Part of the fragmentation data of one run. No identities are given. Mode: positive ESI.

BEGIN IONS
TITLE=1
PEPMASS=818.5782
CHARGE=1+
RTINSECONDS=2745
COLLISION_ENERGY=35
289.121 25
333.259 22
336.060 24
466.739 37
545.357 21
552.423 33
570.830 24
617.300 33
639.530 77
640.505 96
663.492 29
678.727 29
713.794 23
738.518 26
782.284 31
799.451 28
801.015 100
801.785 48
END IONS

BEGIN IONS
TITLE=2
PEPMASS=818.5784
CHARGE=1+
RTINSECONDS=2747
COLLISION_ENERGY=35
335.236 35
337.286 6
361.407 4
547.502 5
621.460 15
639.419 100
782.732 4
783.498 7
801.275 3
END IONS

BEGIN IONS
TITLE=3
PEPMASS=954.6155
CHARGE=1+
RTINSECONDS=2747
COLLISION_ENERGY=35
335.371 19
371.739 8
551.365 5
595.631 20
607.635 10
613.542 100
641.385 7
659.811 26
661.546 13
697.641 21
727.322 6
824.615 7
909.416 7
917.448 7
935.342 21
936.157 50
936.989 30
945.629 5
END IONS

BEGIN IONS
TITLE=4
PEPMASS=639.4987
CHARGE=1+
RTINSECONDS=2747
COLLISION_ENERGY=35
285.240 7
287.185 14
337.289 11
359.283 4
361.402 4
389.350 5
395.362 6
461.401 6
463.383 4
487.281 6
513.430 4
529.356 14
541.496 6
547.555 56
555.184 5
565.471 17
603.444 7
621.462 100
END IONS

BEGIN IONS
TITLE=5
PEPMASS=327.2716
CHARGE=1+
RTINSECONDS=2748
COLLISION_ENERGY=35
129.115 3
143.091 3
155.103 3
213.050 6
249.266 7
291.332 3
309.243 100
END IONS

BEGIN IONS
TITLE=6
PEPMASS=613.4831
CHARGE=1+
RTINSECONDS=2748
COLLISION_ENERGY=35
327.302 4
335.360 7
337.362 7
351.374 4
397.351 4
475.376 5
487.317 4
489.476 6
501.339 4
503.537 16
515.509 8
521.434 47
529.403 7
539.439 13
543.474 7
557.362 5
577.491 9
595.421 100
END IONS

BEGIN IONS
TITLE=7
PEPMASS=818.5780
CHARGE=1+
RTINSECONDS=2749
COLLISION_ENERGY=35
335.211 39
337.320 8
361.213 5
529.470 3
547.564 6
621.493 19
639.422 100
783.308 8
END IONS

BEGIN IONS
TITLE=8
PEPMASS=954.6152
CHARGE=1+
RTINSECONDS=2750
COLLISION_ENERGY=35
337.407 10
355.243 11
361.671 9
409.420 8
477.310 13
539.105 9
595.466 29
613.502 100
629.351 8
659.539 8
661.262 9
697.446 34
698.481 12
699.425 18
763.524 9
910.681 11
935.836 34
936.791 28
END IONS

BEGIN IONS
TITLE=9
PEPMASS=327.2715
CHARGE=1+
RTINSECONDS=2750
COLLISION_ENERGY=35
129.124 5
213.230 8
227.151 6
249.305 7
291.301 4
309.169 100
END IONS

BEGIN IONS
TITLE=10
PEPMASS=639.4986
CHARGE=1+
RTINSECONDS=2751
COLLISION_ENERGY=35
285.282 9
287.159 9
335.270 7
337.256 9
361.377 5
445.431 4
463.380 4
501.446 5
527.479 4
529.413 18
537.396 4
541.458 4
547.463 49
555.434 7
565.536 15
569.442 4
603.580 5
621.514 100
END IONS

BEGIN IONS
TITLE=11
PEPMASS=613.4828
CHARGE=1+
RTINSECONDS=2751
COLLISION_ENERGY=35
241.261 5
333.257 6
335.243 11
337.329 9
353.242 5
423.310 4
433.327 5
475.445 6
489.482 5
501.415 7
503.476 19
515.411 8
521.420 52
529.436 9
539.479 19
557.458 5
577.421 8
595.380 100
END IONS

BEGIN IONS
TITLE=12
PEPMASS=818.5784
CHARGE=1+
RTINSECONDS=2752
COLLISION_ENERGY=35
335.211 32
337.287 6
361.303 4
547.499 6
621.476 17
639.439 100
783.343 7
800.655 3
END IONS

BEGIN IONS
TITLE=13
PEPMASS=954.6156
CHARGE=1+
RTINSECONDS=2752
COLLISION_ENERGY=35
335.267 17
355.068 5
463.249 6
497.189 5
585.640 6
613.413 100
659.344 28
660.476 13
672.068 5
674.518 6
697.348 29
811.450 7
827.793 6
900.460 7
933.160 6
935.868 17
936.670 9
937.277 5
END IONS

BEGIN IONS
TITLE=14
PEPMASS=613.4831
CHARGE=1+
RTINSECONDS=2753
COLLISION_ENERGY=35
259.186 5
281.266 4
295.300 5
335.214 5
337.239 6
341.384 4
437.463 4
475.217 7
489.360 4
503.409 14
515.395 9
517.435 4
521.547 44
529.346 10
539.518 16
557.421 5
577.510 5
595.442 100
END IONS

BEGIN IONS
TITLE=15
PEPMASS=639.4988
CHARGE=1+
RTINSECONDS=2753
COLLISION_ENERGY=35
267.204 4
269.272 5
285.303 7
287.292 7
335.237 11
337.296 10
361.329 5
363.368 5
383.404 5
407.006 4
473.388 5
529.396 14
541.443 4
547.462 45
555.457 9
565.476 14
603.463 8
621.428 100
END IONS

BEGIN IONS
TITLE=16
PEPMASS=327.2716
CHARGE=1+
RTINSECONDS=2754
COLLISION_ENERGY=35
129.123 4
143.145 5
213.159 5
227.088 6
249.247 7
291.218 3
309.211 100
END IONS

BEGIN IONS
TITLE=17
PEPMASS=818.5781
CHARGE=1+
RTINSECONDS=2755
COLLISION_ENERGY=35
335.174 44
369.096 9
389.041 12
543.427 12
547.829 22
565.232 13
621.213 20
638.620 19
639.624 100
716.717 9
758.488 8
771.648 18
772.664 7
783.315 29
786.317 7
799.281 13
800.152 27
800.863 8
END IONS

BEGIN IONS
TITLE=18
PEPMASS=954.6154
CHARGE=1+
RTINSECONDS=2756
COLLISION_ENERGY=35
313.052 7
335.332 20
435.506 8
510.999 12
544.424 7
577.242 7
595.519 37
596.518 8
613.391 100
614.434 61
659.529 10
660.237 16
698.433 17
757.547 45
792.599 8
887.341 11
923.703 7
935.634 8
END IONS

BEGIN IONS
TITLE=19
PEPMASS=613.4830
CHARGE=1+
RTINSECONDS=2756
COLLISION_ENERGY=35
259.252 4
333.395 4
335.168 5
337.260 5
433.310 4
461.373 4
475.413 4
487.336 4
489.325 7
503.427 15
515.425 7
521.484 50
529.477 10
539.456 14
543.420 4
559.471 4
577.541 8
595.486 100
END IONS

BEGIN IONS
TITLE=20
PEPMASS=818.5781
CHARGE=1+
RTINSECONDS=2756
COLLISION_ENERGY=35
318.253 21
333.237 21
335.279 54
339.095 20
361.428 27
510.270 27
531.529 20
563.225 32
617.695 26
621.414 25
622.525 26
640.498 84
738.478 31
777.071 19
783.945 21
784.602 18
801.467 100
802.389 35
END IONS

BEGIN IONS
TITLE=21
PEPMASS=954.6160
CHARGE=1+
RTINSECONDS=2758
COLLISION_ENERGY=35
335.251 10
521.484 3
595.432 16
613.409 100
757.412 7
END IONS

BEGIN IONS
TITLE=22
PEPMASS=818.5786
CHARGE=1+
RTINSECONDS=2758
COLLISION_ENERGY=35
287.351 8
335.217 40
337.210 17
481.564 14
497.042 8
547.533 15
621.377 31
623.231 9
639.568 100
655.859 12
676.836 10
683.579 10
765.313 9
781.158 8
782.276 9
798.719 17
799.958 48
801.357 19
END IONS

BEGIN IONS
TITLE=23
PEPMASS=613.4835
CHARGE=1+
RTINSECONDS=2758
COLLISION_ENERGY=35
335.180 8
337.305 7
397.370 4
447.306 4
475.489 5
487.483 5
489.315 6
501.387 5
503.365 17
515.382 9
521.394 48
529.383 10
539.503 19
543.339 6
557.540 6
567.478 5
577.430 5
595.516 100
END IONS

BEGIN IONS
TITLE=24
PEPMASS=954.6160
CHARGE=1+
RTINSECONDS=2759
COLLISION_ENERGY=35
335.294 10
337.328 5
403.163 4
443.197 4
447.710 6
449.137 6
557.794 5
569.439 4
595.518 17
613.513 100
614.599 19
697.398 4
698.454 6
699.365 5
775.502 7
792.710 4
888.052 6
934.797 6
END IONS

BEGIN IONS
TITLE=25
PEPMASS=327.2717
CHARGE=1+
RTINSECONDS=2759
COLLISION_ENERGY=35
129.131 4
143.047 4
213.052 8
227.162 6
249.270 9
291.337 5
309.131 100
END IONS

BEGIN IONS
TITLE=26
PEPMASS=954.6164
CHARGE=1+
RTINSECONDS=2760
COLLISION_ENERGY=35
335.347 10
521.480 4
595.420 17
613.411 100
757.282 8
END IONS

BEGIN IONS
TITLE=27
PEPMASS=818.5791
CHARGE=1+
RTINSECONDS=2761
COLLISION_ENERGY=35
265.094 9
335.307 52
361.307 7
481.181 8
485.665 7
515.957 8
547.643 10
603.336 9
621.388 32
639.702 100
649.751 7
691.902 8
730.801 13
782.572 11
783.311 11
798.562 9
800.627 12
803.112 9
END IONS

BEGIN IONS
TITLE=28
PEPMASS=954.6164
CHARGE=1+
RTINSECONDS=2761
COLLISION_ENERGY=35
295.151 8
335.035 6
337.188 11
455.535 9
477.353 5
511.379 5
521.744 15
595.487 15
613.408 100
614.461 33
757.568 10
784.201 11
787.798 6
825.393 6
839.464 5
875.731 6
909.397 9
910.748 7
END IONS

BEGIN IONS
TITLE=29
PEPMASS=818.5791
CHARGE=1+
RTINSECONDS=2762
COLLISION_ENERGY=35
253.014 17
361.147 17
419.851 18
553.538 36
561.475 20
622.691 22
639.400 19
640.046 21
640.705 84
707.348 18
733.660 18
752.285 20
759.284 16
760.696 18
763.298 24
784.010 41
801.133 100
801.941 33
END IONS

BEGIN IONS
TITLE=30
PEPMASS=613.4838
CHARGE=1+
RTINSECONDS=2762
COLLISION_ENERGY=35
259.279 5
333.308 4
335.348 5
337.337 7
473.335 3
475.509 4
489.473 5
501.486 4
503.446 16
515.437 8
517.482 4
521.580 40
529.426 6
539.358 14
543.382 4
557.485 4
577.449 6
595.419 100
END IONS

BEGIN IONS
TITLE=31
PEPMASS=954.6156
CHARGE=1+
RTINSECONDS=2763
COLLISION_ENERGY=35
335.245 10
521.451 4
595.570 17
613.358 100
757.427 7
END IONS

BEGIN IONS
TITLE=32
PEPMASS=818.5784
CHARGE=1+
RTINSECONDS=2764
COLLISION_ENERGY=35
261.132 14
335.265 20
391.377 12
545.312 11
553.564 14
602.613 14
621.545 21
639.441 100
656.545 12
677.645 19
725.888 12
759.325 14
781.657 15
783.303 19
799.816 27
800.481 41
801.466 14
802.070 17
END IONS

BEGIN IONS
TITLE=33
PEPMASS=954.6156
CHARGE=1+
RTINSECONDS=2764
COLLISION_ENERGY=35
335.309 24
459.716 4
498.462 5
501.526 5
503.463 5
511.524 3
595.472 16
596.391 9
612.536 7
613.396 100
614.555 19
660.535 4
698.553 6
699.677 5
757.448 10
841.553 5
936.443 9
937.745 10
END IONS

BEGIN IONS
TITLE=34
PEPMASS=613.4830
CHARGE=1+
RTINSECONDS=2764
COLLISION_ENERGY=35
333.278 6
335.215 8
337.238 8
405.290 4
423.304 4
461.393 5
475.440 4
489.429 6
501.415 7
503.450 16
515.532 8
521.522 51
529.371 10
539.500 17
543.398 5
557.509 4
577.493 5
595.404 100
END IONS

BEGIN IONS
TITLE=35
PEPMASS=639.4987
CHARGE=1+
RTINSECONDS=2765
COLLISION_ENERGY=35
269.321 4
285.269 9
287.289 6
335.285 9
337.190 9
349.252 4
361.299 8
389.309 4
461.460 4
463.364 4
529.421 13
547.510 53
555.445 5
565.459 10
569.434 4
583.516 4
603.548 6
621.473 100
END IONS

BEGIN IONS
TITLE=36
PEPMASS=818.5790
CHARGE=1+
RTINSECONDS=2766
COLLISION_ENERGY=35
317.215 4
335.174 22
337.186 8
470.242 6
478.156 4
497.447 5
524.193 4
575.410 5
588.491 7
621.412 11
639.470 100
645.929 8
659.872 4
677.893 5
733.758 5
774.388 9
797.561 7
800.453 19
END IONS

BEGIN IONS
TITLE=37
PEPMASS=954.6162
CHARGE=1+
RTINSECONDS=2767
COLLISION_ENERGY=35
322.887 3
335.220 10
453.422 4
595.325 14
613.399 100
614.516 9
758.040 5
922.512 3
936.709 8
937.715 6
END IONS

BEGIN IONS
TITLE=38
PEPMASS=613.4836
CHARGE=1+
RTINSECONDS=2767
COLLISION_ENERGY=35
259.262 4
335.243 9
337.265 10
423.448 6
437.304 4
461.427 5
489.345 7
501.396 9
503.394 16
515.398 7
521.378 49
529.540 12
539.332 17
543.404 6
557.378 4
559.407 4
577.313 7
595.405 100
END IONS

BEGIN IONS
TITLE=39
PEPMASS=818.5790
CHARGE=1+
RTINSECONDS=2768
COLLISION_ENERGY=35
335.235 49
432.651 13
507.397 22
520.574 17
556.823 14
580.788 12
590.936 12
594.656 22
622.503 20
639.982 57
640.662 100
749.829 31
755.497 12
757.816 16
773.467 15
784.625 17
800.715 45
801.816 25
END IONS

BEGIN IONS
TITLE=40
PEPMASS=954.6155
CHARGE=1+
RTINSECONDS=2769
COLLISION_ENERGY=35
335.267 10
521.556 4
595.416 16
613.384 100
757.370 8
END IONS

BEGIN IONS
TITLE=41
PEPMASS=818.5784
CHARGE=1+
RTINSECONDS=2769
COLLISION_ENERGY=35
335.056 45
335.692 18
337.401 30
361.156 19
546.434 18
603.552 24
606.675 26
621.594 56
639.364 100
640.758 19
656.675 18
677.374 27
728.401 19
747.667 24
753.665 21
783.497 26
799.659 92
800.848 27
END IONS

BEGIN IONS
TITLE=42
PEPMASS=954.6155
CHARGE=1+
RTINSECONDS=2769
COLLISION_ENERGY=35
335.280 8
429.341 3
557.633 5
577.635 5
594.978 4
595.747 8
613.432 100
614.473 23
660.378 10
683.597 6
728.353 5
757.473 9
775.375 3
835.522 4
867.443 5
874.039 4
936.489 8
937.897 5
END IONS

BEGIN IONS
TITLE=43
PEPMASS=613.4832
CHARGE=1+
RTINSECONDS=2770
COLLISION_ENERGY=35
259.195 4
333.248 4
335.322 10
337.351 7
423.367 5
461.525 4
489.481 5
501.530 4
503.454 14
515.472 8
521.445 42
529.489 7
539.542 15
543.374 4
559.426 4
577.493 7
585.593 4
595.389 100
END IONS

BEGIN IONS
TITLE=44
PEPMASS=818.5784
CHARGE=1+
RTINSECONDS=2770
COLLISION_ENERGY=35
255.250 15
335.318 66
354.182 12
403.275 27
537.326 20
573.700 20
575.338 19
622.710 20
640.355 62
656.549 13
674.938 15
684.262 15
725.317 25
737.147 48
752.017 26
757.419 17
801.363 100
802.193 56
END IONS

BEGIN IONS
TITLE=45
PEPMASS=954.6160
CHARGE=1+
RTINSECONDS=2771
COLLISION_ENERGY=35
335.279 8
521.481 5
595.421 17
613.450 100
757.451 6
END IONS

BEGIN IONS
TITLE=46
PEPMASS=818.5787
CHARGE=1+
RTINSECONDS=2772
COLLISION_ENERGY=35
285.297 9
335.348 31
359.240 11
363.254 7
545.574 6
617.867 6
621.744 10
639.442 100
658.473 6
662.396 8
703.776 10
714.162 7
731.479 10
772.438 12
774.438 7
782.996 11
798.992 7
800.435 17
END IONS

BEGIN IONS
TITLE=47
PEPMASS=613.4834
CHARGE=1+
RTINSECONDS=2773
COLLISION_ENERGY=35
259.211 6
333.348 4
335.381 7
337.404 7
383.362 4
423.369 7
475.344 6
487.397 4
489.405 4
501.440 5
503.394 18
515.440 8
521.458 49
529.315 8
539.419 18
557.532 4
577.539 6
595.442 100
END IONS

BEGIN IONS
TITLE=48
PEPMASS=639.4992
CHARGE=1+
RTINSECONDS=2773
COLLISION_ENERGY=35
285.244 8
287.253 10
335.254 9
337.364 9
353.355 4
389.345 6
473.330 3
501.403 4
503.305 3
513.353 4
529.394 13
541.613 4
547.544 52
555.361 7
565.383 15
569.546 4
603.410 8
621.471 100
END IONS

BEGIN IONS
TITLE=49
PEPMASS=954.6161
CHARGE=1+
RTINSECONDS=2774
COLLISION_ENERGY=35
335.251 13
337.300 3
521.373 4
595.489 19
612.842 10
613.452 100
757.339 8
END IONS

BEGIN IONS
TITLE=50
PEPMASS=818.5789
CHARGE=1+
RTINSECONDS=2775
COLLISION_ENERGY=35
335.270 16
337.198 7
405.252 9
461.513 6
562.172 10
593.598 6
621.350 8
639.483 100
640.658 6
675.400 6
676.324 7
677.353 11
695.446 12
726.761 10
781.218 9
783.297 22
799.418 7
800.646 15
END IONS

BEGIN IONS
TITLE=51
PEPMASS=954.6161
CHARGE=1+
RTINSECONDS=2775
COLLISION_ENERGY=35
337.309 5
391.776 4
459.384 9
467.439 4
471.417 6
521.174 6
522.029 4
569.572 5
595.662 12
613.473 100
614.602 12
636.552 4
697.563 8
698.794 10
702.904 4
873.551 4
911.749 8
937.723 7
END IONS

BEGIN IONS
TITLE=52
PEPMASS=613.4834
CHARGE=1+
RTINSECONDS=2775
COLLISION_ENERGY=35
259.272 4
333.344 5
335.273 5
337.263 7
423.387 4
475.392 8
487.376 4
489.426 7
501.325 4
503.419 20
515.478 9
521.522 47
529.433 10
539.415 18
543.380 5
577.467 5
594.963 8
595.593 100
END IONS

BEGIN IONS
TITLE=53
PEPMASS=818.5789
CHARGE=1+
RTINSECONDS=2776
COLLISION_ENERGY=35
334.296 23
381.251 23
471.359 26
479.351 25
507.751 37
558.188 23
571.526 24
573.539 34
639.521 36
640.486 100
678.189 24
717.180 28
726.777 31
730.060 31
770.383 28
784.221 29
800.574 42
801.406 100
END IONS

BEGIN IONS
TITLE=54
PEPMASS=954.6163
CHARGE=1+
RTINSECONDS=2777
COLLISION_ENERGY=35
335.230 10
521.372 3
595.514 17
613.417 100
757.350 9
END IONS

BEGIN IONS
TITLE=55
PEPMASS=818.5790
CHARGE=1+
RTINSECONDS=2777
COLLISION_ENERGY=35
261.275 19
335.264 30
351.377 18
359.705 25
409.297 13
495.355 12
547.711 22
565.682 18
621.566 23
633.743 13
639.148 100
639.769 97
662.537 21
718.269 18
760.431 13
783.372 63
799.727 13
801.422 11
END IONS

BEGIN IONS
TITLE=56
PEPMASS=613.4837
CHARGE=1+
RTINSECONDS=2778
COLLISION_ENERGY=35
259.220 5
333.214 6
335.248 8
337.202 9
423.375 7
433.372 5
475.442 5
489.312 5
501.381 6
503.445 15
515.493 7
521.458 50
529.516 8
539.478 20
543.418 6
557.511 5
577.597 5
595.434 100
END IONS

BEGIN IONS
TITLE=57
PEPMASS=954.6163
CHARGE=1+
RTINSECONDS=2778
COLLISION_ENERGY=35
347.250 6
407.277 7
435.503 6
595.351 15
596.340 8
606.503 9
613.416 100
614.556 28
658.954 7
659.597 6
660.263 11
699.582 7
756.928 8
857.542 10
905.453 7
936.785 26
937.474 9
939.143 7
END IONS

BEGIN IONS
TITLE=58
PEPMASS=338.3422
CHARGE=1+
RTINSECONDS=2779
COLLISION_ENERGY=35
149.180 5
177.196 5
191.224 4
198.229 4
205.223 4
212.150 4
254.284 8
282.310 5
303.316 75
321.220 100
END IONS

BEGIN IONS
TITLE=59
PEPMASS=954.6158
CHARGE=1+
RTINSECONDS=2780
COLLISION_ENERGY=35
335.270 10
521.472 4
595.568 14
613.442 100
757.257 7
END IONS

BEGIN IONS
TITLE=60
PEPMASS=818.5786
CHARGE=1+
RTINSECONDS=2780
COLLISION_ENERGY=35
287.174 11
335.293 13
337.251 18
367.432 8
387.238 11
555.985 14
621.370 17
639.492 100
659.521 9
660.322 8
692.311 13
694.639 8
772.728 8
782.571 11
783.311 24
787.681 9
800.224 58
801.040 15
END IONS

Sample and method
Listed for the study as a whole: Physcomitrium patens, blank sample
Instrument: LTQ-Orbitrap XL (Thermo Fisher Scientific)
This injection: treatment: 18O treatment; tissue: gametophore; organism: Physcomitrium patens; strain: Gransden
Data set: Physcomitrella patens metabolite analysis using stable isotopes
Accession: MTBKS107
